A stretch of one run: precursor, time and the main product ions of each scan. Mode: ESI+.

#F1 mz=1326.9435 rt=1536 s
strong (>30%): 523.4716 535.4721 211.9340 211.9468
medium (5-30%): 667.3637 627.2809
weak (<5%): 396.0757 246.1348 256.0619 262.8458

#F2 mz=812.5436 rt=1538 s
strong (>30%): 211.9358
weak (<5%): 602.3585 58.0378 67.9285 60.9391 489.5000 282.1496 64.9579 92.9549 100.0212

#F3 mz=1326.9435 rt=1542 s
strong (>30%): 535.4714 523.4724
medium (5-30%): 712.7767 325.0481
weak (<5%): 598.3619 186.9489

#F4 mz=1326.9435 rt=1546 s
strong (>30%): 535.4721 523.4723
medium (5-30%): 712.7395 712.8061 801.9993 571.2378 888.7583 496.5355 318.9777
weak (<5%): 926.1003

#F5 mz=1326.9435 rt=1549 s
strong (>30%): 523.4715 535.4723
medium (5-30%): 712.7543 1025.0883 1191.9635 526.8948 1107.8204 1314.7841 363.0433 323.9052

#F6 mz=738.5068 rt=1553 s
strong (>30%): 211.9428 211.9300
medium (5-30%): 672.0844 215.0536 320.7917 584.4641 70.9677 111.1283 328.7542
weak (<5%): 194.2083

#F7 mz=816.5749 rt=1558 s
strong (>30%): 211.9435 211.9306
medium (5-30%): 207.9046 594.4826

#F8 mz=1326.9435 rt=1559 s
strong (>30%): 535.4719 523.4715
medium (5-30%): 711.7380 711.6784 1029.1672 742.6270 1312.5696 953.5763 1077.4781 367.0948

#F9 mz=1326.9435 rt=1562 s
strong (>30%): 211.9380 523.4714 535.4716
weak (<5%): 660.5129 1067.5006 1159.8815 362.2178 686.5032 296.2031 322.2322

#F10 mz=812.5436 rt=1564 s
strong (>30%): 211.9426 211.9297
medium (5-30%): 234.1833 318.6739 73.9846 58.0646 111.8844 436.0723
weak (<5%): 246.8553

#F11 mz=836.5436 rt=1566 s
strong (>30%): 211.9344 211.9474
medium (5-30%): 531.7538 805.8803 70.8892 699.0557 634.3965 696.1068 511.1897 618.8379

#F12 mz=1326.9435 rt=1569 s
strong (>30%): 523.4716 535.4719
medium (5-30%): 712.7430 491.9260 385.7034 128.0897 274.2937 298.9966 127.9747 136.9299

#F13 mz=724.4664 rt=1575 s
strong (>30%): 211.9329 211.9457
medium (5-30%): 353.1258 398.4336 77.9805 372.0236 197.0374 691.4555 294.7422 57.9647

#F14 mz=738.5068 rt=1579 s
strong (>30%): 211.9330 211.9460
medium (5-30%): 60.9685 125.8393 58.0437 402.7885 79.9435 324.2193 330.1021
weak (<5%): 58.0356

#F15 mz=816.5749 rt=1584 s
strong (>30%): 211.9438 211.9311
medium (5-30%): 184.0731 191.8022 639.5540 539.4505 287.8050 234.7733 305.8617 460.2366

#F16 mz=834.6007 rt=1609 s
strong (>30%): 211.9435 211.9305
medium (5-30%): 184.0732 785.4714 226.9516 164.9716 703.8918 419.2007 537.2662
weak (<5%): 120.9387

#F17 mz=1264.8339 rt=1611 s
strong (>30%): 211.9341
medium (5-30%): 211.9471 1139.0734 377.3775 269.8727
weak (<5%): 538.6065 132.8260 797.0709 428.2373 388.4657

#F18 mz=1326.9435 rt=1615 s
strong (>30%): 211.9372 523.4733
medium (5-30%): 535.4714 226.9515
weak (<5%): 774.4435 1253.0376 740.9550 321.2032 138.1411 473.0366

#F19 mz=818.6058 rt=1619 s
strong (>30%): 211.9315 226.9515 211.9446 184.0733
medium (5-30%): 158.9641 90.9769 362.9267 547.4706 272.1142 70.9672

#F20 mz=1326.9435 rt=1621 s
strong (>30%): 523.4722 535.4712
medium (5-30%): 712.7478 226.9519 712.6826 426.3170 575.0150 808.4655 620.1648 998.7225

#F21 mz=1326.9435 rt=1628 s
strong (>30%): 523.4716 535.4717
medium (5-30%): 226.9514 712.7135
weak (<5%): 158.9636 522.6047 273.0611 626.7467 927.5809 724.0662

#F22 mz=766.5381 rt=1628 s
strong (>30%): 211.9396 211.9276
medium (5-30%): 211.9038 211.8959 211.9213 226.9512 211.8757 90.9769 273.7481
weak (<5%): 321.7386

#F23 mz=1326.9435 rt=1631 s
strong (>30%): 523.4721 535.4722
medium (5-30%): 226.9516 712.7297
weak (<5%): 535.4290 712.6646 1312.5526 1087.0305 254.1122 1060.2367

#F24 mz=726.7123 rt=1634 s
strong (>30%): 680.7214 634.7150
medium (5-30%): 612.7313 657.7808 713.0077 657.7171
weak (<5%): 588.2812 377.1145 313.1388 423.2365

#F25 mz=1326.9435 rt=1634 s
strong (>30%): 535.4714 523.4717
medium (5-30%): 712.2158 1183.0958
weak (<5%): 117.0466 303.7424 699.9894 563.3734 408.1308 702.4490

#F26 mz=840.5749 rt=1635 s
strong (>30%): 546.7884 644.7643
medium (5-30%): 528.7768 712.0613 626.7518 702.7007
weak (<5%): 737.6260 143.0279 634.7167 680.7188

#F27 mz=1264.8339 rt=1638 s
strong (>30%): 480.8421 211.9404 578.8190 211.9290 211.9076
medium (5-30%): 211.8871 211.9513 382.8656
weak (<5%): 983.8923 1122.8197

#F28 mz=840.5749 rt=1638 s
strong (>30%): 546.7882
medium (5-30%): 644.7645 528.7777 626.7529
weak (<5%): 711.9955 608.7428 712.0558 359.0007 171.1771 524.8063

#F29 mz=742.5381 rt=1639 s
strong (>30%): 546.7885 528.7778
medium (5-30%): 712.7455 510.7680 608.7448 718.4164 322.6844 174.0063
weak (<5%): 567.1967 390.4702

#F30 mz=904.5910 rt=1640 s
strong (>30%): 211.9328 211.9453
medium (5-30%): 211.9100 211.9029 750.8998 62.9119 469.9460 119.0891 599.8857 628.5871

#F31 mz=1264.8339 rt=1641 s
strong (>30%): 480.8428 578.8200
medium (5-30%): 120.9664 382.8656 218.9432 938.6948 717.1664 676.7958
weak (<5%): 840.7184 1036.6735

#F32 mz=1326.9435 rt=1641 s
strong (>30%): 211.9393
medium (5-30%): 523.4725 535.4738 211.9142 218.9430
weak (<5%): 942.5369 554.3856 235.8908 276.9263 172.0444

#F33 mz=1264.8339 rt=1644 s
strong (>30%): 480.8427 578.8192
medium (5-30%): 120.9663 382.8661 218.9430 717.1776 938.6915
weak (<5%): 840.7180 676.7986 745.6505

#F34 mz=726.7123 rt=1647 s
strong (>30%): 211.9434 211.9303
medium (5-30%): 519.7222 368.1022 148.8930 372.8594 70.8920 170.9687 114.9691
weak (<5%): 62.0726

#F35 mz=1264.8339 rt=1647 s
strong (>30%): 480.8427 578.8201
medium (5-30%): 120.9663 382.8655 717.1802 218.9429
weak (<5%): 480.8037 938.6893 840.7177 676.7971

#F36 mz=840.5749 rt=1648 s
strong (>30%): 211.9424 546.7892
medium (5-30%): 211.9304 644.7653 528.7791
weak (<5%): 505.0413 537.7825 478.9221 226.8180 301.1772

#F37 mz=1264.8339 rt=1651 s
strong (>30%): 480.8427 578.8195
medium (5-30%): 382.8651 120.9664 218.9429 717.1899
weak (<5%): 938.6904 840.7166 676.7950 745.5629

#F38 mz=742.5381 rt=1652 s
strong (>30%): 211.9444 546.7865 211.9314 528.7783
medium (5-30%): 184.8434 496.6527 187.0981 74.0758 71.0903 105.8496

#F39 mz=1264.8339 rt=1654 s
strong (>30%): 480.8431 578.8200
medium (5-30%): 120.9664 382.8658 717.1862 218.9436
weak (<5%): 717.1127 840.7205 938.6960 1036.6733

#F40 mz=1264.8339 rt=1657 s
strong (>30%): 480.8428 578.8195
medium (5-30%): 717.1483 120.9663 382.8666 938.6952 218.9438
weak (<5%): 840.7208 676.8000 1074.9050

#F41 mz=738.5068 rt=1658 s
strong (>30%): 211.9338
medium (5-30%): 211.9463
weak (<5%): 88.9989 84.9480 186.0536 465.1620 385.9796 288.1021 59.9468 124.8391

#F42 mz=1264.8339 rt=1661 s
strong (>30%): 480.8424 578.8191
medium (5-30%): 716.5497 382.8670 120.9664 218.9434
weak (<5%): 481.8217 756.6436 730.8051 194.2461

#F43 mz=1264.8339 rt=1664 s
strong (>30%): 480.8428 578.8201 211.9451 211.9321
medium (5-30%): 382.8664 120.9663 218.9433
weak (<5%): 858.5447 1110.1932 526.6540

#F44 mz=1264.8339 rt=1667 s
strong (>30%): 480.8425 578.8190
medium (5-30%): 717.1391 382.8666 120.9666 218.9437
weak (<5%): 938.6871 840.7186 656.9229 116.0107

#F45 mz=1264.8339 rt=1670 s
strong (>30%): 480.8427 578.8199
medium (5-30%): 717.1212 382.8662 120.9664 218.9431 116.0110
weak (<5%): 840.7186 672.5569 480.5633

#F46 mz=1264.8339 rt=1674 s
strong (>30%): 480.8424 578.8195
medium (5-30%): 717.0943 717.1678 382.8652 218.9424 120.9662 938.6939
weak (<5%): 221.7523 110.8438

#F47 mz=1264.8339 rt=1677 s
strong (>30%): 480.8431 578.8197
medium (5-30%): 382.8675 717.0880 717.1655
weak (<5%): 120.9666 1121.4396 943.1728 998.0139 1202.6831

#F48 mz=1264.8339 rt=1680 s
strong (>30%): 480.8425 578.8195
medium (5-30%): 717.1093 382.8661 717.1830
weak (<5%): 120.9664 682.3177 1083.8065 876.5167 1099.5983

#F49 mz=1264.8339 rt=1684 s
strong (>30%): 480.8428 578.8187
medium (5-30%): 717.1349 382.8664 120.9660
weak (<5%): 762.6545 676.7039 973.7167 752.8406 775.7982

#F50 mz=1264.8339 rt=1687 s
strong (>30%): 480.8425 578.8195
medium (5-30%): 716.0089 382.8669 120.9662 716.0732 676.6971 431.6950 676.7924
weak (<5%): 309.3835

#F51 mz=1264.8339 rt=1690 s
strong (>30%): 211.9353 480.8425 578.8179
medium (5-30%): 120.9664 218.9429 382.8668
weak (<5%): 676.7005 471.1541 941.6463 322.2637

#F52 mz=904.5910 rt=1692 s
strong (>30%): 211.9363 512.7807
medium (5-30%): 218.9432 414.8031
weak (<5%): 490.0576 862.7648 90.0953 230.7787 359.9881 92.9258

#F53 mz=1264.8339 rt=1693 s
strong (>30%): 480.8432 578.8188
medium (5-30%): 717.1291 717.2010 382.8658 218.9433 774.6813
weak (<5%): 676.6992 120.9665 493.2336

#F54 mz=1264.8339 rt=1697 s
strong (>30%): 480.8423 578.8198
medium (5-30%): 717.1786 382.8658 676.7902 729.7006 774.6725 120.9753
weak (<5%): 1170.1946 360.0724

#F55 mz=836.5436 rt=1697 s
strong (>30%): 211.9451 211.9321
medium (5-30%): 674.2346 420.4106 330.3407 490.7865 117.0305 121.1596

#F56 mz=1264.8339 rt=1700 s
strong (>30%): 480.8426 578.8184
medium (5-30%): 717.1414 382.8669 120.9664 937.7496 1215.9282
weak (<5%): 247.8809 131.9729 158.1770

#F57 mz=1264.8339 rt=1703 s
strong (>30%): 480.8430 578.8192 717.1613
medium (5-30%): 382.8660 361.1329 736.0693 878.6518 676.7011 438.2077
weak (<5%): 140.9753

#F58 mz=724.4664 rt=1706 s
strong (>30%): 211.9341
medium (5-30%): 211.9470 352.9408 397.1606
weak (<5%): 325.9407 593.3718 127.9710 96.9757 287.8762 68.0953

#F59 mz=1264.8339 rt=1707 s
strong (>30%): 480.8426 578.8179
medium (5-30%): 717.1226 382.8656 717.1978 832.0621 436.3489 676.7010 511.9414 1041.7817

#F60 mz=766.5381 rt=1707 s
strong (>30%): 211.9446
medium (5-30%): 211.9320 389.1385 176.9547
weak (<5%): 395.1575 432.9662 652.5610 170.1335 387.8022 316.0818

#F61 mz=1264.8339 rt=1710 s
strong (>30%): 480.8431 578.8178
medium (5-30%): 717.1747 382.8666 120.9661 1174.3160 774.6817 1059.2567 116.0112 568.1326

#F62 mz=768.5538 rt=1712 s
strong (>30%): 211.9382
medium (5-30%): 474.8249 376.8493
weak (<5%): 511.6207 531.9952 657.9185 226.1774 452.8045 148.9536 660.1909

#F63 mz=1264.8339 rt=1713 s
strong (>30%): 480.8430 578.8187
medium (5-30%): 716.6022 716.5291 676.7003 400.8162 1119.0835 593.8366 95.0158 227.0213

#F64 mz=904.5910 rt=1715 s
strong (>30%): 512.7798
medium (5-30%): 414.8031 711.6138 218.9433 711.6849 753.8978 87.9624 125.1565 279.8437 64.8921

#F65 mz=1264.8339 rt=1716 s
strong (>30%): 211.9404 480.8420 578.8192
medium (5-30%): 774.6719 382.8664
weak (<5%): 393.7583 361.8280 450.4787 505.4768 328.7569

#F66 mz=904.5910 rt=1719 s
strong (>30%): 211.9370 512.7797
medium (5-30%): 211.9496 414.8028 218.9431 874.5762 80.9760 434.0226
weak (<5%): 253.9411 71.0857

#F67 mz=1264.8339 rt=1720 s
strong (>30%): 480.8423 578.8203 717.1286
medium (5-30%): 382.8667 626.5416 676.7000 403.8242 434.7694 934.6285 360.8952

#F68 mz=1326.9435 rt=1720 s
strong (>30%): 211.9418
weak (<5%): 1256.8212 94.9777 940.6313 307.6685 215.0408 246.1306 752.3525 109.0925 802.0112

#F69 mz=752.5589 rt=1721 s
strong (>30%): 211.9435 262.9068 360.8840
medium (5-30%): 458.7661 211.9310
weak (<5%): 556.7443 468.9433 585.2026 145.8926 657.0964

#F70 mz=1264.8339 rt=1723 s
strong (>30%): 480.8428 578.8192
medium (5-30%): 717.1144 717.1901 1058.1656 382.8663 276.9105 147.0267 962.7365
weak (<5%): 194.9750

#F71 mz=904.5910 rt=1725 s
strong (>30%): 512.7802 414.8029
medium (5-30%): 712.7451 218.9435 268.7978 701.6777 316.9194 183.1423 512.6544 422.0304

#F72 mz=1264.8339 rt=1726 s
strong (>30%): 480.8429 578.8188 717.1379
medium (5-30%): 382.8668 120.9666 218.9429 482.0293 390.6649 269.1931 682.9461

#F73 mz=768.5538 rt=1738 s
strong (>30%): 211.9395
medium (5-30%): 376.8491 474.8258
weak (<5%): 394.8603 286.7581 332.0623 160.9780 93.9315 72.9739 58.0493

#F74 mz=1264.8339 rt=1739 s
strong (>30%): 480.8429 578.8192 716.5698
medium (5-30%): 382.8661 1098.8402 1014.0210 497.1766 583.0719 235.9642 101.8655

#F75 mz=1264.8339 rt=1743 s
strong (>30%): 211.9394 480.8433
medium (5-30%): 578.8183 382.8642
weak (<5%): 747.8719 1081.3807 966.2349 288.1118 448.1174 890.4980

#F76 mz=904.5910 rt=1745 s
strong (>30%): 211.9395 512.7808
medium (5-30%): 414.8032 218.9429
weak (<5%): 637.8717 451.6514 497.5013 369.3444 440.1850 806.1509

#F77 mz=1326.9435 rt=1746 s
strong (>30%): 211.9451
medium (5-30%): 211.9325 1119.4880
weak (<5%): 199.9237 1283.2272 164.8384 390.1904 468.3169 262.1229

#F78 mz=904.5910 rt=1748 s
strong (>30%): 512.7802
medium (5-30%): 712.6776 218.9432 414.8033 193.9461 88.0204 342.7942 201.9897 236.7513 243.1551

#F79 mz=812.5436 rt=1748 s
strong (>30%): 211.9447
medium (5-30%): 211.9323 518.7927 635.6511
weak (<5%): 718.4651 596.0859 316.3680 498.6731 447.8512 278.7705

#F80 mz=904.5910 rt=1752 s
strong (>30%): 512.7802 414.8026
medium (5-30%): 712.6984 218.9430 145.1456 177.9057 683.8048 304.8794 839.2266 328.0988

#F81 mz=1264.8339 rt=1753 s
strong (>30%): 480.8424 578.8193 717.1566
medium (5-30%): 382.8658 120.9666 434.2670 451.9750 434.2358 370.2888 387.6623

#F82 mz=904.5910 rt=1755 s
strong (>30%): 512.7807 414.8029
medium (5-30%): 218.9432 712.9183 705.0610 325.8795 81.0916 202.1303 174.9903 117.0505

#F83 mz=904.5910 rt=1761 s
strong (>30%): 512.7801 414.8027
medium (5-30%): 712.7640 218.9436 433.1305 737.3325 788.9449
weak (<5%): 198.9114 283.1631 133.9764

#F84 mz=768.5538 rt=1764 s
strong (>30%): 211.9412
medium (5-30%): 376.8491 474.8268
weak (<5%): 58.0128 394.8616 135.0891 95.0335 199.8721

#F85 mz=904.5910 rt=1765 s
strong (>30%): 512.7802 414.8029
medium (5-30%): 712.6137 218.9436 711.9101 770.8530 212.8792 553.6082 604.2592 303.1223

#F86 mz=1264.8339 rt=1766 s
strong (>30%): 480.8422 578.8168
medium (5-30%): 716.3477 716.4224 454.6602 592.7495 602.9153 270.8673 339.7185 98.0586

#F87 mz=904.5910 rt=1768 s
strong (>30%): 512.7797 414.8036
medium (5-30%): 711.8850 218.9435 691.6223 267.2085 573.4124 572.1107 362.3474 74.0737

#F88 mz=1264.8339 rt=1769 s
strong (>30%): 211.9353 480.8424 211.9483 578.8131
medium (5-30%): 676.6975 512.9609 288.3039
weak (<5%): 122.0250

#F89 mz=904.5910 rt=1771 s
strong (>30%): 211.9375 512.7796 414.8023
medium (5-30%): 211.9498 218.9429 643.5141
weak (<5%): 329.0161 349.2117 307.9413 78.0582

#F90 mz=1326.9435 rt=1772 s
strong (>30%): 211.9427
medium (5-30%): 211.9306
weak (<5%): 597.9383 1085.2161 1253.2614 1081.9661 218.9435 161.8727 342.9665 421.3795

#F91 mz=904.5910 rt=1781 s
strong (>30%): 512.7802 414.8027
medium (5-30%): 712.9053 218.9430 875.6128 607.9337 513.1630 313.8003 359.1285
weak (<5%): 290.9714

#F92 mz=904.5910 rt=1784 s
strong (>30%): 512.7795 414.8017
medium (5-30%): 712.6841 218.9427 632.5162 246.8520 158.0292 372.9964 125.9503 320.0361

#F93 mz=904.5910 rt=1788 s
strong (>30%): 512.7797 414.8031
medium (5-30%): 712.8129 218.9434 258.7869 502.7508 431.2253

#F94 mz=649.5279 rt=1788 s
strong (>30%): 211.9348 211.9476
medium (5-30%): 403.9691 250.1671 94.0354 444.9041 174.0483 432.7254 55.0230 50.0648

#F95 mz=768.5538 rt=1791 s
strong (>30%): 211.9438 376.8484 474.8255
medium (5-30%): 211.9313 68.0844 394.8596
weak (<5%): 57.0627 224.8779 111.1357 620.4189

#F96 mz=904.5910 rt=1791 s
strong (>30%): 512.7797 414.8015
medium (5-30%): 712.6559 516.0693 218.9421 203.9768 301.8651 550.1100
weak (<5%): 82.9087 511.8971

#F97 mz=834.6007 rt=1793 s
strong (>30%): 211.9347 211.9477
medium (5-30%): 540.7713 640.7106 671.9277 219.1749 124.1225 452.1997 264.8657 103.0409

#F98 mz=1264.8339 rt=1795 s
strong (>30%): 211.9363 480.8417
medium (5-30%): 578.8176 211.9492 676.7003 382.8651 831.4687 517.5518
weak (<5%): 635.5743 152.1737

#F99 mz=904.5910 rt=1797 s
strong (>30%): 512.7792 211.9474 211.9346
medium (5-30%): 414.8027 218.9436 251.1332 292.7493 329.9453 285.7095 515.9370

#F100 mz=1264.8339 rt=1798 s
strong (>30%): 480.8430 578.8174
medium (5-30%): 717.1800 676.6996 774.6766 717.5071 607.8958 213.0380 730.6714 382.8665

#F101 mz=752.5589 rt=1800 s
strong (>30%): 211.9404 262.9069 360.8832
medium (5-30%): 556.7429 458.8470 458.7647
weak (<5%): 174.9876 64.0268 67.9913 601.4548

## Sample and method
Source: Saccharomyces cerevisiae
Mass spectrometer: Q Exactive
This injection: material: yeast lipid extract spiked with target lipid standards; method: LC-MS PRM, Q Exactive HF, C18 reverse phase
Project: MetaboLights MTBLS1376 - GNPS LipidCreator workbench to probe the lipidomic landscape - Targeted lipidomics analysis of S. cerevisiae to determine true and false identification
